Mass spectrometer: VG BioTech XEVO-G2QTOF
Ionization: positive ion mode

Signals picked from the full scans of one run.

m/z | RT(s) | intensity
251.064 | 81 | 2.0e2
335.077 | 81 | 1.6e2
180.055 | 81 | 1.4e2
180.044 | 81 | 1.3e2
323.987 | 81 | 1.3e2
341.081 | 81 | 1.2e2
346.050 | 82 | 3.9e2
181.047 | 82 | 2.9e2
251.077 | 82 | 1.4e2
311.087 | 83 | 3.7e2
382.019 | 83 | 1.4e2
624.091 | 83 | 1.2e2
229.126 | 83 | 1.2e2
340.082 | 84 | 3.4e2
245.061 | 84 | 2.1e2
102.054 | 85 | 2.6e2
382.012 | 85 | 2.3e2
290.082 | 85 | 2.1e2
309.169 | 85 | 1.3e2
140.107 | 85 | 1.2e2
148.062 | 86 | 2.9e2
444.170 | 86 | 1.9e2
427.019 | 86 | 1.7e2
426.008 | 88 | 2.6e2
167.083 | 88 | 1.7e2
382.028 | 88 | 1.5e2
144.139 | 88 | 1.2e2
664.118 | 89 | 2.0e2
407.036 | 89 | 1.3e2
407.022 | 90 | 1.5e2
215.016 | 90 | 2.6e2
428.037 | 90 | 1.7e2
166.073 | 90 | 1.2e2
291.948 | 91 | 2.2e2
336.953 | 91 | 1.2e2
175.020 | 92 | 3.9e2
263.956 | 92 | 3.8e2
440.990 | 92 | 1.5e2
291.954 | 92 | 1.9e2
130.019 | 92 | 1.8e2
187.984 | 92 | 1.4e2
166.082 | 92 | 1.3e2
113.966 | 92 | 1.3e2
130.023 | 93 | 1.6e2
289.980 | 93 | 1.4e2
302.069 | 93 | 3.9e2
263.960 | 93 | 2.9e2
160.114 | 93 | 1.4e2
162.077 | 96 | 1.6e2
256.126 | 96 | 2.5e2
160.107 | 96 | 2.1e2
332.565 | 96 | 1.5e2
128.951 | 97 | 2.7e2
381.204 | 97 | 2.2e2
190.074 | 97 | 2.2e2
116.071 | 97 | 1.9e2
147.027 | 97 | 2.3e2
144.129 | 97 | 2.3e2
142.101 | 97 | 1.7e2
111.081 | 97 | 2.1e2
290.132 | 98 | 1.4e2
96.961 | 98 | 1.4e2
123.053 | 98 | 3.0e2
120.064 | 98 | 1.9e2
98.984 | 98 | 2.1e2
111.006 | 98 | 2.1e2
158.121 | 99 | 1.2e2
130.966 | 99 | 2.7e2
277.071 | 99 | 1.5e2
114.970 | 99 | 1.2e2
182.986 | 100 | 1.5e2
172.057 | 101 | 1.6e2
128.105 | 101 | 1.2e2
179.046 | 101 | 1.8e2
335.941 | 101 | 1.2e2
186.954 | 101 | 1.2e2
157.012 | 102 | 3.1e2
148.060 | 102 | 2.4e2
283.241 | 102 | 1.3e2
142.094 | 103 | 2.3e2
172.062 | 103 | 2.3e2
111.080 | 105 | 3.6e2
346.231 | 105 | 2.1e2
128.952 | 105 | 2.0e2
251.138 | 106 | 2.7e2
113.033 | 106 | 2.5e2
139.001 | 106 | 2.2e2
332.135 | 106 | 1.5e2
229.124 | 106 | 3.9e2
222.043 | 106 | 1.7e2
405.105 | 106 | 1.6e2
113.965 | 106 | 1.6e2
230.990 | 106 | 1.4e2
116.070 | 107 | 4.0e2
221.093 | 107 | 3.8e2
170.066 | 107 | 3.0e2
198.148 | 107 | 2.7e2
213.981 | 107 | 2.5e2
166.070 | 107 | 2.5e2
111.077 | 107 | 2.1e2
247.129 | 107 | 2.1e2
289.973 | 107 | 2.1e2
73.029 | 107 | 1.9e2
613.156 | 108 | 3.9e2
230.984 | 108 | 2.6e2
275.567 | 108 | 2.8e2
242.136 | 108 | 2.0e2
484.120 | 108 | 2.0e2
247.074 | 108 | 1.4e2
613.167 | 109 | 3.2e2
186.955 | 109 | 1.6e2
241.154 | 109 | 1.6e2
328.131 | 109 | 1.5e2
298.570 | 110 | 2.1e2
198.151 | 111 | 3.9e2
171.108 | 111 | 1.3e2
308.198 | 113 | 3.7e2
136.061 | 113 | 3.2e2
176.036 | 113 | 2.9e2
271.039 | 113 | 1.8e2
149.931 | 113 | 1.7e2
147.562 | 113 | 1.6e2
98.986 | 113 | 1.3e2
148.061 | 114 | 2.0e2
182.988 | 114 | 1.8e2
202.951 | 114 | 3.9e2
391.129 | 114 | 2.0e2
307.579 | 114 | 2.0e2
316.082 | 114 | 1.6e2
153.126 | 114 | 1.3e2
200.166 | 115 | 2.3e2
259.074 | 115 | 1.8e2
186.954 | 115 | 1.3e2
143.038 | 116 | 2.1e2
111.017 | 116 | 1.2e2
186.076 | 116 | 3.5e2
171.065 | 116 | 2.1e2
305.171 | 116 | 1.9e2
171.062 | 117 | 2.6e2
229.155 | 117 | 2.3e2
241.154 | 117 | 1.8e2
139.000 | 117 | 1.6e2
186.958 | 117 | 1.9e2
110.018 | 117 | 1.4e2
84.042 | 117 | 1.3e2
138.053 | 117 | 2.2e2
113.962 | 117 | 1.6e2
96.959 | 117 | 1.3e2
203.138 | 117 | 1.3e2
143.033 | 117 | 1.2e2
202.948 | 117 | 3.7e2
188.091 | 117 | 2.4e2
169.977 | 117 | 2.1e2
130.123 | 117 | 2.1e2
143.126 | 117 | 2.0e2
179.050 | 117 | 1.4e2
151.033 | 118 | 1.7e2
300.108 | 118 | 1.4e2
129.016 | 118 | 1.3e2
204.985 | 118 | 1.4e2
325.141 | 118 | 3.7e2
291.084 | 118 | 3.3e2
309.096 | 118 | 1.8e2
197.075 | 119 | 2.2e2
186.954 | 119 | 2.2e2
272.186 | 119 | 1.8e2
300.101 | 119 | 1.6e2
114.056 | 119 | 1.2e2
197.081 | 119 | 2.4e2
138.057 | 119 | 1.8e2
244.157 | 119 | 1.6e2
165.053 | 119 | 3.2e2
415.102 | 119 | 1.6e2
396.169 | 119 | 1.3e2
137.060 | 120 | 1.9e2
426.035 | 120 | 1.7e2
217.074 | 120 | 1.6e2
139.037 | 120 | 1.4e2
203.080 | 122 | 3.5e2
467.051 | 122 | 3.3e2
182.983 | 122 | 2.5e2
113.966 | 122 | 1.4e2
606.247 | 123 | 2.4e2
153.055 | 123 | 1.3e2
371.144 | 123 | 3.3e2
147.065 | 123 | 2.7e2
153.040 | 124 | 2.1e2
351.105 | 124 | 1.7e2
166.085 | 124 | 2.2e2
157.048 | 124 | 2.0e2
116.070 | 125 | 2.4e2
113.060 | 125 | 1.4e2
298.108 | 125 | 1.4e2
662.191 | 125 | 1.2e2
127.040 | 125 | 1.2e2
233.981 | 125 | 1.2e2
166.070 | 125 | 1.7e2
210.077 | 126 | 2.3e2
120.083 | 126 | 1.2e2
98.983 | 126 | 1.4e2
